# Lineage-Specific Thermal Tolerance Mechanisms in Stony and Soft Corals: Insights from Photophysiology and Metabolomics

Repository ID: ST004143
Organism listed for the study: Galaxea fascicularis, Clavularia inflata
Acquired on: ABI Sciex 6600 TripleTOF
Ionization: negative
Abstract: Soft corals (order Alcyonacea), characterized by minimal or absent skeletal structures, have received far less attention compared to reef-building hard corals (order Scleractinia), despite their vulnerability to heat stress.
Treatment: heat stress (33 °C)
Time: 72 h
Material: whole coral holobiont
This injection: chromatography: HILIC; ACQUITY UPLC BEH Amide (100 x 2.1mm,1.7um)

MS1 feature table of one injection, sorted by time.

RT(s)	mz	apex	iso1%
81	86.001	1.2e6	-
81	153.031	1.2e6	-
81	200.986	7.7e5	-
81	160.015	6.5e5	-
81	144.020	6.1e5	-
81	99.020	9.3e6	-
81	337.239	5.8e6	21
81	761.452	4.3e6	-
81	329.176	1.2e6	-
81	138.031	8.2e5	-
81	148.999	7.1e5	-
81	628.326	6.7e5	-
81	227.997	5.8e5	-
82	413.291	1.0e6	-
82	373.202	6.4e5	-
82	921.562	6.1e5	-
82	241.181	5.5e5	-
83	749.452	1.0e6	-
83	150.992	7.4e5	-
83	207.103	7.3e5	-
83	144.057	6.9e5	-
83	679.386	6.9e5	-
83	106.041	9.6e6	-
83	582.379	5.8e6	32
83	863.491	2.4e6	-
83	735.436	2.2e6	42
83	954.524	1.7e6	-
83	94.005	1.4e6	-
83	551.253	1.1e6	-
83	141.092	8.6e5	-
83	152.010	5.6e5	-
83	231.016	4.9e5	-
84	289.181	4.2e6	21
84	931.541	9.2e5	-
84	284.195	7.7e5	-
84	132.020	6.9e5	-
84	996.539	6.8e5	-
84	434.258	6.5e5	-
84	549.410	6.2e5	-
84	177.006	5.5e5	-
85	525.238	5.7e6	23
85	271.207	4.2e6	23
85	177.092	1.5e6	-
85	864.494	1.3e6	-
85	170.011	1.2e6	-
85	169.016	8.9e5	-
85	304.237	7.3e5	-
85	180.005	6.9e5	-
85	132.032	6.4e5	-
85	96.057	6.1e5	-
85	157.015	6.1e5	-
85	177.989	6.0e5	-
85	225.113	5.4e5	-
85	184.000	5.3e5	-
86	151.113	8.1e5	-
86	88.015	6.2e5	-
86	216.016	5.9e5	-
86	931.613	5.7e5	-
86	864.622	4.8e5	-
87	813.548	4.3e6	53
87	287.165	2.9e6	-
87	243.197	1.3e6	-
87	570.489	1.2e6	-
87	269.191	1.1e6	-
87	125.097	9.6e5	-
87	841.509	9.0e5	-
87	185.083	5.9e5	-
87	83.507	5.7e5	-
87	854.577	5.2e5	-
87	182.997	4.8e6	-
87	786.530	4.4e6	50
87	115.076	2.4e6	-
87	645.434	2.0e6	-
87	83.395	1.1e6	-
87	282.179	1.1e6	-
87	840.498	8.7e5	-
87	73.041	6.0e5	-
87	1016.523	5.3e5	-
88	283.192	3.9e6	-
88	849.584	2.0e6	56
88	107.044	7.1e5	-
88	200.986	6.0e5	-
89	169.087	3.3e6	-
89	378.265	1.2e6	-
89	789.531	8.6e5	-
89	124.004	8.6e5	-
89	156.057	7.5e5	-
89	112.004	6.1e5	-
89	538.270	5.3e5	-
89	281.176	4.2e6	-
89	835.565	1.2e6	62
90	375.290	3.5e6	25
90	772.511	2.3e6	48
90	411.312	2.3e6	27
90	799.533	2.0e6	47
90	110.025	1.4e6	-
90	285.207	1.2e6	-
90	209.058	7.0e5	-
90	174.043	4.8e5	-
91	98.025	5.1e6	-
91	748.534	1.1e6	-
91	646.437	9.7e5	-
91	595.382	8.8e5	-
91	139.015	6.1e5	-
91	993.521	6.1e5	-
91	906.635	2.0e6	52
91	722.522	1.9e6	39
91	115.030	5.5e5	-
91	206.021	4.8e5	-
92	350.205	1.5e6	-
92	710.521	6.7e5	-
92	563.381	5.2e5	-
93	171.103	8.0e6	-
93	211.134	1.6e6	-
93	257.078	7.5e5	-
93	148.015	5.9e5	-
93	658.430	5.5e5	-
93	175.026	5.5e5	-
93	133.041	5.4e5	-
93	503.359	2.2e6	-
93	893.639	1.2e6	62
93	708.507	1.1e6	-
93	253.108	1.1e6	-
93	838.526	9.4e5	-
93	778.576	7.7e5	-
93	283.155	7.5e5	-
93	289.166	7.0e5	-
93	187.113	6.5e5	-
93	519.374	6.2e5	-
93	195.067	5.1e5	-
93	122.025	5.0e5	-
93	93.022	4.8e5	-
94	183.103	1.6e6	-
94	1018.537	8.2e5	-
94	173.036	5.6e5	-
95	857.603	2.1e6	-
95	447.135	1.2e6	-
95	951.572	2.5e6	60
95	991.514	1.0e6	-
95	85.008	7.4e5	-
95	221.032	6.8e5	-
95	515.323	6.4e5	-
95	152.010	6.1e5	-
95	156.031	5.8e5	-
95	158.000	5.1e5	-
96	488.315	1.0e6	-
96	172.106	9.7e5	-
96	379.286	8.1e5	-
96	880.619	7.8e5	-
96	118.918	6.6e5	-
96	864.621	5.3e5	-
97	359.223	3.8e6	25
97	341.085	1.9e6	-
97	86.001	9.9e5	-
97	1019.546	6.1e5	-
97	304.237	6.1e5	-
97	353.233	5.5e5	-
97	491.323	2.2e6	25
97	279.160	9.5e5	-
97	852.614	6.4e5	-
97	527.300	6.3e5	-
97	117.029	5.9e5	-
97	965.501	5.7e5	-
98	460.284	7.1e6	28
98	547.272	1.8e6	-
98	570.301	1.4e6	-
98	228.074	1.2e6	-
98	992.521	9.5e5	-
98	574.287	8.9e5	-
98	513.306	6.8e5	-
98	766.577	2.8e6	-
98	608.308	1.6e6	48
98	586.433	1.3e6	-
98	610.324	1.0e6	-
98	573.276	8.1e5	-
98	446.267	7.8e5	-
98	474.299	7.8e5	-
98	183.042	7.2e5	-
98	152.986	6.8e5	-
98	210.027	6.3e5	-
98	149.047	5.6e5	-
98	278.221	4.8e5	-
99	935.577	5.4e6	60
99	215.165	1.1e6	-
99	549.266	7.0e5	-
99	178.051	5.9e5	-
99	865.613	5.6e5	-
100	671.449	1.7e6	42
100	818.593	6.8e5	-
100	321.083	5.8e5	-
100	180.067	5.2e5	-
100	223.134	4.9e5	-
100	635.413	4.1e6	30
100	261.186	1.2e6	-
100	904.555	1.2e6	41
100	182.049	9.3e5	-
100	251.202	8.4e5	-
100	673.464	7.7e5	-
101	840.613	2.5e6	-
101	823.597	2.0e6	-
101	856.638	9.6e5	-
101	85.008	8.4e5	-
101	657.433	7.8e5	-
101	324.921	6.1e5	-
101	589.452	5.9e5	-
101	121.041	5.9e5	-
101	196.026	5.7e5	-
101	137.011	5.5e5	-
102	837.613	5.7e6	59
102	643.418	3.2e6	40
102	155.036	1.1e6	-
102	861.584	1.1e6	-
102	115.030	8.4e5	-
102	831.587	7.8e5	-
102	322.923	6.0e5	-
102	571.405	5.8e5	-
102	160.052	5.1e5	-
102	780.518	5.0e5	-
102	116.025	7.9e6	-
102	347.259	6.6e6	27
102	89.014	5.0e6	-
102	621.398	2.4e6	33
102	903.551	2.3e6	-
102	594.378	1.7e6	-
102	387.252	1.3e6	-
102	843.592	9.9e5	70
102	181.052	9.1e5	-
102	183.067	6.6e5	-
102	173.047	6.0e5	-
102	146.036	5.4e5	-
103	383.280	2.5e6	25
103	824.600	1.2e6	-
103	547.235	8.1e5	-
103	158.036	6.7e5	-
104	451.283	1.4e6	-
104	668.369	5.6e5	-
104	226.072	5.3e5	-
104	127.004	9.9e5	-
104	624.312	9.1e5	-
104	829.571	8.6e5	-
104	163.026	8.3e5	-
104	662.415	7.7e5	-
104	626.310	7.2e5	-
104	667.411	7.0e5	-
104	862.590	6.8e5	-
105	587.392	1.5e6	-
105	767.580	1.4e6	-
105	593.366	1.0e6	-
105	794.609	9.8e5	-
105	542.371	8.8e5	-
105	839.620	8.1e5	-
105	421.273	5.5e5	-
106	648.397	8.4e6	46
106	568.280	4.5e6	-
106	810.586	1.6e6	-
106	830.581	1.2e6	-
106	884.605	1.1e6	69
106	606.329	1.0e6	-
106	111.009	9.8e5	-
106	277.060	8.1e5	-
106	243.018	6.8e5	-
106	124.040	6.6e5	-
106	798.590	6.3e5	-
106	152.047	5.9e5	-
106	144.020	5.0e5	-
106	180.005	4.8e5	-
106	327.218	2.4e6	-
106	860.621	1.0e6	-
106	735.534	8.7e5	-
106	227.093	8.0e5	-
106	96.057	6.6e5	-
106	802.553	5.5e5	-
107	530.370	6.3e6	26
107	327.233	3.4e6	28
107	898.622	2.1e6	57
107	563.323	1.6e6	-
107	870.588	1.2e6	60
107	634.381	8.5e5	-
107	345.094	8.3e5	-
107	650.455	7.1e5	-
107	1059.553	6.4e5	-
107	138.020	6.3e5	-
107	141.031	5.9e5	-
107	708.509	5.7e5	-
107	549.410	5.2e5	-
108	75.009	8.4e6	-
108	902.603	1.9e6	54
108	533.409	1.7e6	-
108	101.061	1.4e6	-
108	177.990	6.5e5	-
108	566.347	6.2e5	-
108	322.923	5.7e5	-
108	636.441	1.9e6	-
108	739.516	1.5e6	67
108	199.134	7.0e5	-
108	176.035	6.0e5	-
108	209.058	5.8e5	-
108	148.999	5.6e5	-
108	383.129	5.3e5	-
109	784.574	3.3e6	-
109	809.583	3.2e6	-
109	281.249	1.2e6	-
109	576.412	1.2e6	-
109	597.329	8.7e5	-
109	85.008	8.6e5	-
109	516.355	7.6e5	-
109	786.580	7.5e5	-
109	121.052	7.0e5	-
109	779.582	7.0e5	-
109	241.160	6.2e5	-
109	722.520	5.4e5	-
110	301.217	7.7e6	23
110	841.594	3.8e6	56
110	325.202	3.0e6	29
110	143.035	3.0e6	-
110	537.307	1.9e6	-
110	266.034	1.8e6	-
110	580.314	1.5e6	-
110	351.254	8.7e5	-
110	593.428	8.5e5	-
110	467.230	6.0e5	-
110	858.610	5.0e6	-
110	834.567	6.4e5	-
110	176.010	5.8e5	-
111	437.304	8.1e6	28
111	838.524	1.1e6	-
111	94.030	6.9e5	-
111	208.063	6.3e5	-
111	519.391	5.9e5	-
112	279.233	5.3e6	22
112	323.186	4.8e6	20
112	505.375	4.2e6	32
112	112.999	3.5e6	-
112	149.097	1.9e6	-
112	785.577	1.6e6	-
112	95.050	1.1e6	-
112	468.157	7.5e5	-
112	572.272	4.7e6	-
112	135.020	4.5e6	-
112	551.344	3.2e6	-
112	859.614	3.2e6	-
112	541.269	2.4e6	38
112	565.396	2.3e6	39
112	193.087	2.1e6	-
112	548.380	2.0e6	-
112	515.323	2.0e6	-
112	527.300	1.8e6	-
112	558.329	1.3e6	-
112	375.218	1.1e6	-
112	709.517	1.1e6	-
112	703.370	1.1e6	-
112	304.130	1.0e6	-
112	575.343	1.0e6	-
112	287.202	9.8e5	-
112	585.379	9.0e5	-
112	181.087	8.7e5	-
112	262.047	6.6e5	-
112	808.586	6.6e5	-
112	149.977	6.5e5	-
112	333.171	5.8e5	-
113	99.020	9.6e6	-
113	90.010	8.3e6	-
113	491.323	7.1e6	27
113	277.217	6.5e6	25
113	534.329	5.1e6	25
113	169.087	4.9e6	-
113	289.913	4.0e6	-
113	574.288	2.3e6	39
113	555.278	1.9e6	-
113	556.280	1.8e6	-
113	235.082	1.1e6	-
113	930.530	8.5e5	-
113	85.001	8.2e5	-
114	340.898	9.0e6	-
114	613.287	8.4e6	32
114	229.196	6.2e6	19
114	337.899	5.2e6	-
114	291.911	4.6e6	-
114	547.271	4.2e6	31
114	1019.558	3.0e6	51
114	1021.573	2.8e6	49
114	513.308	2.0e6	45
114	1023.586	1.5e6	-
114	595.334	1.5e6	-
114	345.171	1.3e6	-
114	573.327	1.2e6	-
114	363.181	1.2e6	-
114	808.631	8.9e5	-
114	214.954	8.8e5	-
114	706.475	8.2e5	-
114	159.068	7.9e5	-
114	295.914	7.8e5	-
114	665.461	6.6e5	-
114	144.020	5.9e5	-
114	571.313	8.2e6	42
114	82.030	5.2e6	-
114	810.646	5.0e6	55
114	615.302	3.9e6	30
114	309.207	2.6e6	-
114	573.276	1.9e6	-
